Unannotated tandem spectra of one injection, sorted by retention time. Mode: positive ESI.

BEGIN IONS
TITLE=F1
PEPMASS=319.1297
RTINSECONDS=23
236.8836 100
96.9228 90
260.9258 72
302.1062 70
203.0519 49
211.0874 31
82.9490 28
255.1160 28
228.1060 23
256.0932 21
261.1321 19
80.9498 18
241.0967 16
193.0492 16
136.9423 14
183.0865 13
256.1063 11
236.1283 11
200.8645 10
138.9029 8
120.9674 8
226.0770 7
220.9104 7
302.1284 4
301.1105 4
END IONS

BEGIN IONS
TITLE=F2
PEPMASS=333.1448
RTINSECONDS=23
301.1127 100
255.1103 69
136.9396 61
273.1057 41
287.1525 40
251.0277 32
215.1348 30
96.9245 29
135.0037 25
283.1139 25
241.0967 20
212.1083 17
114.8948 16
297.1296 15
155.0556 15
275.0864 15
234.9203 13
216.0990 13
190.0855 12
251.0880 9
98.9186 9
214.0748 9
191.0085 4
END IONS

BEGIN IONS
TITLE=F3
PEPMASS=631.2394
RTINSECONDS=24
466.9537 100
631.2479 75
302.9458 71
548.9529 56
284.9721 55
299.1414 47
220.9429 43
530.9860 42
136.9394 39
286.9752 37
532.9385 36
300.9460 33
532.9894 32
138.9373 30
480.9387 29
513.2257 28
292.8762 28
294.8748 26
450.9722 25
204.9655 25
270.9459 22
448.9805 20
316.9221 18
384.9461 18
532.8201 18
451.0633 18
218.9422 17
548.9279 17
533.1877 17
202.9697 17
315.1120 15
112.8952 15
352.9420 15
549.0047 15
268.9985 14
546.9696 14
END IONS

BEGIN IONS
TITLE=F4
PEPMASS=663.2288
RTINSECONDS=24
564.9302 100
482.9232 90
318.9185 68
302.9447 54
136.9400 46
300.9467 45
218.9427 44
498.8997 40
316.9219 36
138.9386 35
220.9425 33
466.9509 32
480.9259 32
464.9491 30
400.9212 27
562.9236 26
580.9001 20
382.9457 18
236.9159 17
384.9539 15
234.9170 15
284.9752 14
564.7596 13
466.7884 13
663.2279 12
564.8834 12
286.9766 11
545.2034 10
398.9261 10
334.8919 9
292.8667 8
112.8975 8
482.8826 7
334.9205 7
578.8997 7
445.1795 6
END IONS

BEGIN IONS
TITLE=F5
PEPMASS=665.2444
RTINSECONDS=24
665.2432 100
529.2022 71
567.1244 52
302.9402 36
315.1343 36
400.9254 29
386.9695 29
315.1007 28
566.9410 27
469.1406 26
484.9730 25
604.9324 24
564.9236 23
333.1065 23
443.1356 22
647.2339 21
387.0996 19
300.9507 19
566.9188 19
136.9397 18
469.0459 18
292.8791 17
204.9687 16
587.2157 16
500.8888 15
316.9234 14
206.9842 14
207.0206 14
289.0104 14
427.1515 13
425.1538 13
326.9693 13
302.9732 13
218.9521 12
605.2335 12
566.8970 12
END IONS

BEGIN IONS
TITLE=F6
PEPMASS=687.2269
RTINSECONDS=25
687.2242 100
588.8075 80
490.8281 68
294.8717 40
310.8455 38
136.9424 35
294.9298 34
234.9171 29
392.9484 28
392.9009 21
488.8275 19
588.9295 19
310.9510 19
292.8892 18
490.9423 17
392.9156 17
292.8673 17
334.8956 16
212.8728 16
414.8969 14
332.8969 13
627.1094 12
408.8319 12
408.9629 12
588.8948 12
114.8946 12
236.9138 11
112.8947 10
392.8455 10
408.9886 9
218.9423 9
472.8602 8
415.0233 8
588.8628 7
318.9255 7
212.9682 6
END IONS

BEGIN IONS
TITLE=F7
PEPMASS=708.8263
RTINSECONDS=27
610.8480 100
512.8739 90
332.8940 75
708.8295 62
234.9175 61
316.9216 61
414.8982 49
136.9408 29
218.9426 21
528.8482 20
430.8711 8
512.8005 5
176.8751 4
END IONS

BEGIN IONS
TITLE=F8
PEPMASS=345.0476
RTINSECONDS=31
301.0227 100
257.0310 44
242.0082 35
213.0442 15
198.0187 11
228.0050 10
199.9751 9
229.0079 6
328.0867 6
185.0147 5
141.9674 5
97.0770 5
155.9884 5
170.0225 5
136.9768 4
END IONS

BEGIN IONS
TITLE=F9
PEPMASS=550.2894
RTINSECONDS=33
550.2917 100
491.2115 12
356.1844 9
532.2239 7
430.0128 7
184.0743 5
490.0704 5
508.1428 4
445.9555 4
346.0196 4
532.2045 3
509.0892 3
491.2404 3
489.9469 3
195.0374 3
195.0541 2
END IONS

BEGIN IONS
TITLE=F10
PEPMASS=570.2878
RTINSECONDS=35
195.0359 100
570.2885 71
116.9686 16
END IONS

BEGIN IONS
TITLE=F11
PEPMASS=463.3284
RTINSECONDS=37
376.2624 100
463.3295 69
195.0354 25
444.9792 12
88.0751 11
444.9976 10
163.1090 8
END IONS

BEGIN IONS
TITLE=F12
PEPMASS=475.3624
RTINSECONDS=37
475.3667 100
376.2602 91
415.2096 39
100.1134 11
293.1804 11
414.9492 4
END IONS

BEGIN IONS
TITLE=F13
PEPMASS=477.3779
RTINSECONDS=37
477.3776 100
376.2664 36
102.1301 31
459.3471 7
297.1269 5
101.0718 5
459.0282 4
195.0340 1
END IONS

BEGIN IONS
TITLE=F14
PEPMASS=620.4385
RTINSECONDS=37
245.1850 100
620.4464 69
142.1260 5
END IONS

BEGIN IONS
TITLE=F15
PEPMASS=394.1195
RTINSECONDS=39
377.2642 100
376.2610 55
302.1862 12
292.2021 7
293.1884 7
275.1777 6
209.1288 4
END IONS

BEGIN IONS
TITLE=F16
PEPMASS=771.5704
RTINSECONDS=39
378.2651 100
377.2639 97
395.2928 57
394.2893 55
376.2609 45
379.2685 36
754.5213 30
393.2860 22
396.2942 20
583.8569 6
END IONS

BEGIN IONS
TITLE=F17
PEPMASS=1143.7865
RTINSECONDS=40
768.5392 100
393.2858 93
376.2607 51
751.5095 28
1143.7914 26
END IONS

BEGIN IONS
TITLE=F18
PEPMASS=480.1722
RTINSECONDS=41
195.0359 100
286.1438 20
116.9679 19
480.1786 13
463.1646 13
407.1062 10
445.3361 5
201.0532 5
END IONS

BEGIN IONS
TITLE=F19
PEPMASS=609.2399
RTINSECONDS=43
195.0360 100
609.2410 43
548.9553 17
116.9689 15
592.2364 15
415.2158 7
548.8977 6
590.9891 5
END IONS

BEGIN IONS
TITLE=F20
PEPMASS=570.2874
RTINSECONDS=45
195.0365 100
570.2875 85
116.9689 13
END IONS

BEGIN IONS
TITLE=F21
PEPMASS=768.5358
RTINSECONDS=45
376.2607 100
393.2866 60
768.5391 18
751.5158 10
END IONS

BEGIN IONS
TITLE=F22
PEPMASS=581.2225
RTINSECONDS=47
195.0359 100
581.2230 57
116.9683 11
END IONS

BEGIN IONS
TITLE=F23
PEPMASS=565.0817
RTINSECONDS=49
371.0541 100
195.0363 30
329.0078 16
565.0797 9
310.9996 6
268.9512 4
116.9690 4
END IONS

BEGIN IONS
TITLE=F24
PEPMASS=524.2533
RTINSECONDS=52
451.1643 100
395.0988 20
331.1318 17
387.1942 12
524.2527 11
377.0944 9
433.1540 8
451.2013 6
END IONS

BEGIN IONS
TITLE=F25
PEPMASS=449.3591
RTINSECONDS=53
393.0880 100
337.0234 65
260.9897 11
141.0761 5
431.0167 4
END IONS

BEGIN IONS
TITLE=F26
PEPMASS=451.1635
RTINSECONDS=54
451.1653 100
395.1034 52
331.1310 32
433.1562 24
377.0927 15
387.1938 13
390.9792 13
175.0152 11
339.0424 10
275.0665 10
165.0310 7
231.0782 6
END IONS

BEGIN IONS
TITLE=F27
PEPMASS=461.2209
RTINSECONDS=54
461.2187 100
353.1954 13
405.1558 9
165.0296 6
256.9690 4
297.1171 3
143.0836 2
END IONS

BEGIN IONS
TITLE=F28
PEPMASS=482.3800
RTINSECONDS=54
195.0362 100
447.3480 22
465.3557 18
429.3340 16
116.9681 16
401.3494 7
411.3292 6
426.1123 4
END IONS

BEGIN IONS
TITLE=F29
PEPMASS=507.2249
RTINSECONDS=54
451.1645 100
433.1566 19
331.1304 14
195.0382 14
395.1178 13
116.9659 8
405.9413 7
488.9489 6
405.9839 6
395.0967 5
END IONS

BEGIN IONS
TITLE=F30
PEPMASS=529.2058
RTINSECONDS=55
473.1455 100
529.2092 38
409.1738 22
473.1848 4
END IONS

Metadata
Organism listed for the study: Homo sapiens/Rattus norvegicus
This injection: method: QTOF positive mode
Study: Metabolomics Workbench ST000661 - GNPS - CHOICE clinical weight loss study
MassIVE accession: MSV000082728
